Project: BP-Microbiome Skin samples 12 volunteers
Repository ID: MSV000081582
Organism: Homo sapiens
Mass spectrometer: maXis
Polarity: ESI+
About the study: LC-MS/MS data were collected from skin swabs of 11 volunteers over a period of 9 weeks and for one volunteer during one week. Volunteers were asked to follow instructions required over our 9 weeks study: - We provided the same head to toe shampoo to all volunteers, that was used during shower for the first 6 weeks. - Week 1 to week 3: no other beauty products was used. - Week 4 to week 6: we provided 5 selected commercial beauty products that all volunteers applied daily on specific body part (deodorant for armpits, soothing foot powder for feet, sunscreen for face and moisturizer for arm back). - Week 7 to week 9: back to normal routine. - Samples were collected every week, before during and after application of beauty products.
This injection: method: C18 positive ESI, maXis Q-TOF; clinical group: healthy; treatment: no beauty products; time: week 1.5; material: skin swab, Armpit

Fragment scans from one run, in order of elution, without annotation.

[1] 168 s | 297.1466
strong (>30%): 135.042 186.061 211.078 215.030 235.001 257.255 280.148
medium (5-30%): 109.100 191.111 279.137

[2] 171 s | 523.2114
strong (>30%): 220.069 238.077 239.089 307.110
medium (5-30%): 133.088 289.102 435.058 478.819 507.499 508.497

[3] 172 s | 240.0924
strong (>30%): 125.091 205.119 222.154 222.970 223.115 233.225 240.093
medium (5-30%): 98.069 107.082 160.025

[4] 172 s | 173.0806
strong (>30%): 111.043 128.020 131.048 143.994 151.046 156.964

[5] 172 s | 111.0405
strong (>30%): 87.004 88.022 91.030 96.011 99.014 100.037

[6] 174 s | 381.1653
strong (>30%): 147.080 199.032 202.075 213.177 327.134 341.112 345.162 356.001 363.148 365.163

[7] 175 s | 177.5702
strong (>30%): 85.027 111.081 111.102 112.083 148.051 157.116 158.012 159.968 167.070 172.998

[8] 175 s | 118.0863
strong (>30%): 116.967 118.088

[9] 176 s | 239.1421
strong (>30%): 221.086
medium (5-30%): 118.473

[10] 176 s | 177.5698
strong (>30%): 145.029 159.970
medium (5-30%): 95.091 97.990 136.952 145.098 160.997

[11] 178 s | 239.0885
strong (>30%): 239.092
medium (5-30%): 104.066 147.117 178.973 188.094 203.134 215.193 218.087 221.109 223.118

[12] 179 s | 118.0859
strong (>30%): 116.961 117.092 118.087
medium (5-30%): 118.174 118.289 118.548

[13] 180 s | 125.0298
strong (>30%): 89.060 89.939 125.031

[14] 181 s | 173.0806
strong (>30%): 113.100 151.051 156.012 173.077
medium (5-30%): 85.093 107.054

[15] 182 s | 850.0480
strong (>30%): 807.999 808.996
medium (5-30%): 274.978 296.768 301.924 451.979 471.944 505.140 607.252 660.851

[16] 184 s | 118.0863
strong (>30%): 118.087

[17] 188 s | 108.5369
strong (>30%): 97.518 98.512
medium (5-30%): 97.552

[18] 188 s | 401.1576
strong (>30%): 218.078 237.057 245.104 265.086 315.082 319.090 325.109 336.102 373.161 383.152

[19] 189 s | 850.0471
strong (>30%): 447.086 807.997
medium (5-30%): 270.722 318.916 464.147 471.970 543.954 563.954 581.695 669.120

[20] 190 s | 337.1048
strong (>30%): 106.050 139.108 193.078 216.897 229.163 275.100 286.085 301.161 326.174 335.339

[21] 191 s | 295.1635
strong (>30%): 139.052 153.088 295.165
medium (5-30%): 179.008 246.007 249.066 254.145 270.003 277.174 278.225

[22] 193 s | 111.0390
strong (>30%): 87.005 88.020 99.014
medium (5-30%): 99.038

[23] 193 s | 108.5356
strong (>30%): 87.001 97.514 98.514
medium (5-30%): 97.740 99.220 99.513

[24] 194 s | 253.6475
strong (>30%): 76.039 87.046 117.960 162.023 162.122 163.027 202.134 218.146 218.169 236.018

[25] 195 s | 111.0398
strong (>30%): 74.977 79.020 87.001 88.022 96.009 97.028 99.014 106.015 106.040

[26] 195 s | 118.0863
strong (>30%): 106.522 118.086

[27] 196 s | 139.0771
strong (>30%): 84.960 102.915 102.967 103.974 120.982 121.984

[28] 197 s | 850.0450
strong (>30%): 258.962 659.968 807.998 850.054
medium (5-30%): 183.949 228.910 523.102 526.135 564.001 752.742

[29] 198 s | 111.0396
strong (>30%): 79.018 87.003 100.031
medium (5-30%): 99.012

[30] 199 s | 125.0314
strong (>30%): 83.011 84.955 90.020 101.114 102.029

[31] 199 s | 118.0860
strong (>30%): 118.087
weak (<5%): 100.075

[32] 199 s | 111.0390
strong (>30%): 79.018 88.022 96.007 99.008 99.087 111.038

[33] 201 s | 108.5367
strong (>30%): 98.511
medium (5-30%): 98.877

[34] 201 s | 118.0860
strong (>30%): 118.088
medium (5-30%): 118.111

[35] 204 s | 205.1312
strong (>30%): 115.072 115.999 169.090 179.130 185.925 187.005 190.049 196.126 205.134
medium (5-30%): 141.020

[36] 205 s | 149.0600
strong (>30%): 113.951 149.058
medium (5-30%): 93.067

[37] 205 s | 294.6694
strong (>30%): 109.066 151.112 162.017 162.112 163.115 169.054 206.151 245.178 286.169 293.101

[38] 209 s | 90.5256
strong (>30%): 88.025

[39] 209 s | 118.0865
strong (>30%): 118.087
medium (5-30%): 118.360
weak (<5%): 117.292

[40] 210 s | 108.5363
strong (>30%): 87.001 97.514 98.513 98.530
medium (5-30%): 76.360 98.571 100.133

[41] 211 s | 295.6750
strong (>30%): 162.021 163.024 207.157 295.676
medium (5-30%): 93.059 164.041 202.120 205.090 207.181 279.141

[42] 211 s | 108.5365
strong (>30%): 88.512 90.948 97.514 98.511
medium (5-30%): 98.561 98.632 99.216 100.806

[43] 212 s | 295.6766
strong (>30%): 85.027 95.084 133.090 148.073 155.087 162.019 179.051 187.109 209.987 237.089

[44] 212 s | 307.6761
strong (>30%): 104.106 144.101 162.028 169.046 195.139 197.146 211.098 217.113 222.050 256.165

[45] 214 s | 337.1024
strong (>30%): 162.023 183.077 240.140 264.142 266.182 280.125 292.047 319.284 322.023 335.234

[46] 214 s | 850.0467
strong (>30%): 310.926 807.996
medium (5-30%): 413.969 454.959 562.840 624.086 642.960 742.084 799.231 800.783

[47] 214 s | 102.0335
strong (>30%): 79.017 88.023 97.029 100.033
medium (5-30%): 97.118

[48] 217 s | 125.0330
strong (>30%): 83.058 107.004 113.042

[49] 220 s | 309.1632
strong (>30%): 81.069 87.025 117.021 141.051 266.124 288.197 291.188 292.213 307.157 309.162

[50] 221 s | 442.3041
strong (>30%): 147.101 329.115 442.301
medium (5-30%): 103.074 193.001 203.990 221.130 222.130 270.082 389.193

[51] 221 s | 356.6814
strong (>30%): 107.052 140.083 161.129 183.103 189.050 198.032 287.172 288.103 302.881 321.235

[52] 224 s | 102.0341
strong (>30%): 90.522 99.529
medium (5-30%): 97.026

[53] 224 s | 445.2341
strong (>30%): 85.065 120.088 137.057 177.111 191.152 209.115 241.077 331.132 416.513 443.315

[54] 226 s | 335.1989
strong (>30%): 85.104 116.017 149.057 162.030 183.219 199.130 245.069 255.094 257.102 271.066

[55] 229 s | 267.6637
strong (>30%): 76.039 82.943 108.093 109.064 144.015 216.151 226.082 228.102 258.164 259.150

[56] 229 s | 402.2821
strong (>30%): 85.029 99.044 228.123 277.065 286.095 286.152 306.239 309.137 377.258 400.269

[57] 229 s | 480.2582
strong (>30%): 102.066 107.047 111.071 133.078 140.075 164.105 283.168 285.027 293.026 477.975

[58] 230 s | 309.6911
strong (>30%): 99.083 162.021 179.046 221.177 258.178 309.692
medium (5-30%): 153.091 181.157 219.858 283.198

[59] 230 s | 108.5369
strong (>30%): 90.528 98.019 98.511

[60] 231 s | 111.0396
strong (>30%): 87.005 88.024 97.036 99.016

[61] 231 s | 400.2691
strong (>30%): 161.101 197.152 283.894 323.180 366.163 388.703 400.269
medium (5-30%): 253.902 303.061 377.038

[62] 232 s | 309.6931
strong (>30%): 99.097 101.066 116.019 147.116 163.145 178.089 221.174 283.186 300.760 301.192

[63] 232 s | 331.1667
strong (>30%): 149.058 155.107 162.020 194.071 195.119 207.096 245.134 271.144 275.182 286.112

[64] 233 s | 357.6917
strong (>30%): 179.050 184.075 269.172
medium (5-30%): 104.108 117.090 164.148 254.123 258.851 353.266 354.181

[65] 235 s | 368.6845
strong (>30%): 104.104 121.101 133.101 145.062 171.112 184.071 193.097 271.154 300.047 368.689

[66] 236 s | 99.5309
strong (>30%): 92.347 97.032 99.533

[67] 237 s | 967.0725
strong (>30%): 253.088 306.118 311.048 346.135 576.972 666.890 769.992 789.197 922.024 937.117

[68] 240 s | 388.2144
strong (>30%): 249.185 267.194 388.217
medium (5-30%): 91.056 99.079 125.033 151.112 250.192 268.199 381.210

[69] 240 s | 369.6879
strong (>30%): 184.074 281.177 369.689
medium (5-30%): 99.043 99.079 144.013 219.133 343.160 352.245 361.672

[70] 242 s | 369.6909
strong (>30%): 179.061 184.072 184.116 239.152 259.110 285.221 312.955 322.091 353.201
medium (5-30%): 119.083

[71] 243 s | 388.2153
strong (>30%): 80.952 127.073 149.020 165.122 203.128 274.197 312.091 351.218 373.217 388.214

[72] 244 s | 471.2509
strong (>30%): 357.147 471.250
medium (5-30%): 108.089 135.090 163.118 179.106 211.090 228.111 351.071 369.220

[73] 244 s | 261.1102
strong (>30%): 175.062 212.104 243.055 261.112
medium (5-30%): 143.003 147.121 165.107 188.992 254.000 257.076

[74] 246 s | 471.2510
strong (>30%): 189.033 254.123 357.147 471.252
medium (5-30%): 133.094 191.031 257.194 275.198 293.208 358.150

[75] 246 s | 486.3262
strong (>30%): 158.095 192.954 195.970 295.092 358.782 368.941 409.271 438.194 484.341 486.327

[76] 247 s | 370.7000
strong (>30%): 104.108 184.073
medium (5-30%): 93.943 99.079 162.025 205.127 273.171 282.179 319.186 370.701

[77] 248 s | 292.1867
strong (>30%): 99.077 160.055 187.076 217.146 227.128 237.136 249.936 257.082 272.170 275.238

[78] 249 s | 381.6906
strong (>30%): 162.021 163.149 184.072 225.067 231.192 231.214 239.958 261.150 268.920 333.126

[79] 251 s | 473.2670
strong (>30%): 359.163 360.164 473.266
medium (5-30%): 169.071 174.048 212.107 238.129 256.154 259.136 364.905

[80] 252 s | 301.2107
strong (>30%): 95.091 130.048 132.989 137.129 147.074 161.136 168.065 174.043 264.721 301.215

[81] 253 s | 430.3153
strong (>30%): 155.070 217.106
medium (5-30%): 111.045 145.053 173.058 173.082 191.185 217.145 389.182 430.316

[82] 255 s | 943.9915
strong (>30%): 943.996
medium (5-30%): 167.034 207.068 415.143 416.258 471.180 478.162 530.796 616.048 831.163

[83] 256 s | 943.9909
strong (>30%): 332.118 900.549 943.995
medium (5-30%): 262.887 272.951 418.166 473.345 598.763 784.308 902.083

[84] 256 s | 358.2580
strong (>30%): 123.083 133.097 137.131 162.097 162.135 163.074 163.100 261.024 337.126 358.256

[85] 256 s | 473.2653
strong (>30%): 295.228 473.268
medium (5-30%): 100.083 145.101 161.132 163.110 179.051 179.143 259.208 277.217

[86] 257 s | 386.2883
strong (>30%): 163.105 173.959 189.110 225.148 234.122 247.071 247.093 349.145 369.235 386.290

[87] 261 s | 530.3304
strong (>30%): 125.093 257.225 257.280 258.229 274.981 283.244 353.276 459.175 490.913 510.337

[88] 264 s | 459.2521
strong (>30%): 151.151 179.109 264.207 285.225 345.839 361.027 434.714 456.275 457.227 459.248

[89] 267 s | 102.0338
strong (>30%): 88.021 97.028 99.028

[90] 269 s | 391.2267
strong (>30%): 116.019 149.022 195.171 298.194 311.175 311.883 345.222 369.678 374.189 391.224

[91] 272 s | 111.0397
strong (>30%): 87.005 88.028 90.008 96.010

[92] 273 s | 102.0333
strong (>30%): 84.959 88.020 97.026 100.029
medium (5-30%): 91.881

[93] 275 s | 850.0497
strong (>30%): 237.063 319.168 340.125 543.966 696.877 736.792 777.325 803.790 807.996 850.052

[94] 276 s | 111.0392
strong (>30%): 88.022 96.010 97.027 99.012 106.101 108.018
medium (5-30%): 108.066

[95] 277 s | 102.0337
strong (>30%): 88.023 97.030
medium (5-30%): 79.017 94.067

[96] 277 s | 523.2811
strong (>30%): 173.132 179.047 194.024 202.174 320.178 420.262 488.252 498.509 521.291 523.285

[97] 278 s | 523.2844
strong (>30%): 507.509 523.279
medium (5-30%): 146.103 159.121 250.920 383.212 469.331 498.501 498.989 518.991

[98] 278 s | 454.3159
strong (>30%): 113.841 142.061 145.053 161.098 177.093 179.144 183.101 251.194 401.239 454.319

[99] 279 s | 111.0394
strong (>30%): 87.005 87.020 88.025 91.028
medium (5-30%): 97.030 99.014 100.033

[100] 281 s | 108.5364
strong (>30%): 89.507 90.950 96.010 98.513
medium (5-30%): 87.005 98.439

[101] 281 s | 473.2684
strong (>30%): 130.048 140.146 219.101 245.144 311.157 337.111 349.182 428.819 456.236 473.263

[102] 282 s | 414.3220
strong (>30%): 414.319
medium (5-30%): 107.084 125.095 144.106 157.067 217.202 319.225 371.167 378.282 412.305

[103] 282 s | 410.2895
strong (>30%): 99.079 184.907 210.905 242.843 249.147 249.188 295.140 298.991 410.293
medium (5-30%): 209.084

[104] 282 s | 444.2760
strong (>30%): 305.248 444.278
medium (5-30%): 81.086 121.103 125.093 133.104 154.098 215.085 323.254 427.252

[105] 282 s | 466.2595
strong (>30%): 125.098 145.106 161.098 201.169 211.110 227.142 259.157 291.219 327.222 466.265

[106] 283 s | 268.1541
strong (>30%): 109.097 115.110 177.058 179.122 184.022 231.150 245.966 249.116 251.188 268.156

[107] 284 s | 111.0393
strong (>30%): 79.097 88.026 99.016 100.031 106.036 107.023 109.073

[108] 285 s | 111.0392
strong (>30%): 87.003 88.013 96.011 97.028 100.025

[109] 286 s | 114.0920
strong (>30%): 114.092
medium (5-30%): 114.308

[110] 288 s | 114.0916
strong (>30%): 113.026 114.089
medium (5-30%): 114.115 114.276

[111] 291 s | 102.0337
strong (>30%): 79.020 88.024 97.030

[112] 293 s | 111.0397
strong (>30%): 87.006 88.024 91.035 98.009 99.012

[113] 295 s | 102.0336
strong (>30%): 78.473 84.966 88.024 98.029 99.515 99.531
medium (5-30%): 90.526 99.652

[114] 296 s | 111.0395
strong (>30%): 87.001 88.021 97.036 98.017 99.012 109.000 111.042
medium (5-30%): 78.021 99.858 109.089

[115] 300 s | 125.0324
strong (>30%): 124.088 125.077
medium (5-30%): 125.039

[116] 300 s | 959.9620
strong (>30%): 198.981 226.938 299.166 319.094 538.915 561.143 567.282 796.570 904.155 959.965

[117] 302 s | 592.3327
strong (>30%): 171.123 227.128 245.138 383.189 387.186 399.231 402.215 573.301 585.696 590.290

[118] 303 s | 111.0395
strong (>30%): 79.016 87.002 88.020 95.934 96.012 97.028
medium (5-30%): 79.113 89.090 91.024
